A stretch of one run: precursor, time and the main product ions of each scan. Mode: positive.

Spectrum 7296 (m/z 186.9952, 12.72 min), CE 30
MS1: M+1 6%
104.993   100

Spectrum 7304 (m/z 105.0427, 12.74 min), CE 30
59.069   28 / 60.081   78 / 61.085   100
98.056   27 / 99.860   26

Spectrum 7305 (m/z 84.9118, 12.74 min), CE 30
84.912   100 / 85.077   1

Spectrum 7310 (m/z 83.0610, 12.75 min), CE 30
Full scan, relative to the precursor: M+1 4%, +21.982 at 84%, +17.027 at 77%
54.035   1 / 55.030   1 / 55.055   1
56.050   5 / 83.061   100

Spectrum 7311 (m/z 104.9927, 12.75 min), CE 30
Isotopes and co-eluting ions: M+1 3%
57.961   30 / 60.081   100 / 61.085   98
101.055   29

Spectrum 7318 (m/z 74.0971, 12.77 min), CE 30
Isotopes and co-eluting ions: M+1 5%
56.050   16 / 57.034   8 / 57.046   2
58.066   1 / 59.074   1 / 70.066   1
74.097   100

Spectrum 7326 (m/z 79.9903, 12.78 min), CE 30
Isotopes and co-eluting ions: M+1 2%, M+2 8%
53.039   100 / 56.000   30

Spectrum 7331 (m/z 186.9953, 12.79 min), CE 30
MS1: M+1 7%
104.993   100

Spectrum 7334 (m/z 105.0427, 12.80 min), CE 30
54.958   26 / 60.081   70 / 61.085   100

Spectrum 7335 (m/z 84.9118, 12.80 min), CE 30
84.912   100 / 85.077   1

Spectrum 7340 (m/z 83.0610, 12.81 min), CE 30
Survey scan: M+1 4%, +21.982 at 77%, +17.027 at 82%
54.035   1 / 55.030   2 / 55.055   1
56.050   5 / 83.061   100

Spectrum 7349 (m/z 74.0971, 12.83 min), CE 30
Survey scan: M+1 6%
56.050   16 / 57.034   7 / 57.045   1
59.074   1 / 70.066   1 / 74.097   100

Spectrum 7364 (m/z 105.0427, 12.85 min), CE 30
50.925   21 / 60.081   61 / 61.085   100
73.877   24

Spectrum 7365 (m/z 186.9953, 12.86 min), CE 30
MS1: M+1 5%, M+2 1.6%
104.993   100

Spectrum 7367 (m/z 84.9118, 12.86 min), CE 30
84.912   100 / 85.077   1

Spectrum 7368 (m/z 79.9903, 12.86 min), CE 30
53.039   100 / 71.105   31

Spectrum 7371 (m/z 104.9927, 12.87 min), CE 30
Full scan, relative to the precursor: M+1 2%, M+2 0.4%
60.081   46 / 61.085   100 / 90.907   25

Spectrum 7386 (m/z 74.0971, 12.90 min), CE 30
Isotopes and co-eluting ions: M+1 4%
56.050   16 / 57.034   8 / 57.045   2
70.066   1 / 74.097   100

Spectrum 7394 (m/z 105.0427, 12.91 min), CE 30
60.081   87 / 61.079   25 / 61.085   100
69.088   25 / 77.930   28 / 91.049   27

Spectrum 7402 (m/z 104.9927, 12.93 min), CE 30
59.069   30 / 59.940   23 / 60.081   56
61.085   100

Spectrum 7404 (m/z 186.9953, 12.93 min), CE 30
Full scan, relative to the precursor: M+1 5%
104.993   100 / 124.938   5

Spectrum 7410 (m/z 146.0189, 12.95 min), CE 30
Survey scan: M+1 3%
50.928   9 / 60.081   58 / 87.045   100
91.104   10

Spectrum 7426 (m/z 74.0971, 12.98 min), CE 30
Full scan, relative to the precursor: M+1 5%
56.050   14 / 57.034   7 / 57.045   2
70.066   1 / 74.097   100

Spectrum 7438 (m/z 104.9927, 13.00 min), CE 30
60.081   56 / 61.085   100 / 74.936   18

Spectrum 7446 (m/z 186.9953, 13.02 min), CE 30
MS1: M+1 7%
104.993   100

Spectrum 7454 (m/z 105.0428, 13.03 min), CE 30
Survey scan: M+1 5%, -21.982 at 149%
60.081   75 / 61.079   20 / 61.085   100
63.922   20

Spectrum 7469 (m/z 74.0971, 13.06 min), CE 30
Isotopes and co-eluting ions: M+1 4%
56.050   15 / 57.034   7 / 57.046   1
58.066   1 / 70.066   1 / 74.097   100

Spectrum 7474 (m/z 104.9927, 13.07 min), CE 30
60.081   53 / 61.085   100 / 93.880   24

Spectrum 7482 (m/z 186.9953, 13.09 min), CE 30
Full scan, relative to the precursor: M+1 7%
104.993   100

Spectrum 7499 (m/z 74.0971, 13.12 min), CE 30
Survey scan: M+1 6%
56.050   17 / 57.034   8 / 57.045   1
70.066   1 / 74.097   100

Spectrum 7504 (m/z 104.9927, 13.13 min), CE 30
60.082   57 / 61.085   100 / 80.908   25
84.901   24

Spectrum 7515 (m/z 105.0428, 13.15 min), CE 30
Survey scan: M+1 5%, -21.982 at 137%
59.069   35 / 60.081   72 / 61.085   100

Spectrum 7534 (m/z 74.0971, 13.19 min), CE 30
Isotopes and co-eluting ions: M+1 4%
56.050   14 / 57.034   7 / 57.045   1
70.066   1 / 74.097   100

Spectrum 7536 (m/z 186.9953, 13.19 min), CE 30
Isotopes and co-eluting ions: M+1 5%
104.993   100

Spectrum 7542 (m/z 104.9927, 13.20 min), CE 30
59.069   25 / 60.082   80 / 61.085   100
73.092   19 / 84.949   18 / 86.062   18
96.908   19

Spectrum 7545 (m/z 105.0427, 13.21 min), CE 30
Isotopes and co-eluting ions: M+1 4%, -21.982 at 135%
60.081   49 / 61.085   100 / 67.935   13

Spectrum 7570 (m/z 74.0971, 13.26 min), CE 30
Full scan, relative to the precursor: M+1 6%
56.050   14 / 57.034   6 / 57.045   1
70.066   1 / 74.097   100

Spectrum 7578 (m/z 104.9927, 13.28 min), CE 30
59.069   31 / 60.081   48 / 61.079   28
61.085   100 / 73.025   14 / 102.086   16

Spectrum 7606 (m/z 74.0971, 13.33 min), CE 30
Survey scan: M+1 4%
56.050   16 / 57.034   7 / 57.045   1
70.066   1 / 74.097   100

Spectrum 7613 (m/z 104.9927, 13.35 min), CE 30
59.069   31 / 60.081   85 / 61.078   19
61.085   100 / 74.902   17 / 86.085   18

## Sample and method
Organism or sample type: Mus musculus
Mass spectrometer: Thermo Q Exactive HF-X Orbitrap
Sample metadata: method: HILIC positive mode; extract: acetonitrile/methanol/water 4/4/2; genotype: hepatic Pptc7 knockout; treatment: fasting 18 h; material: Liver; chromatography: HILIC; Merck ZIC-HILIC (2.1x100 mm, 3.5 μm)
Study: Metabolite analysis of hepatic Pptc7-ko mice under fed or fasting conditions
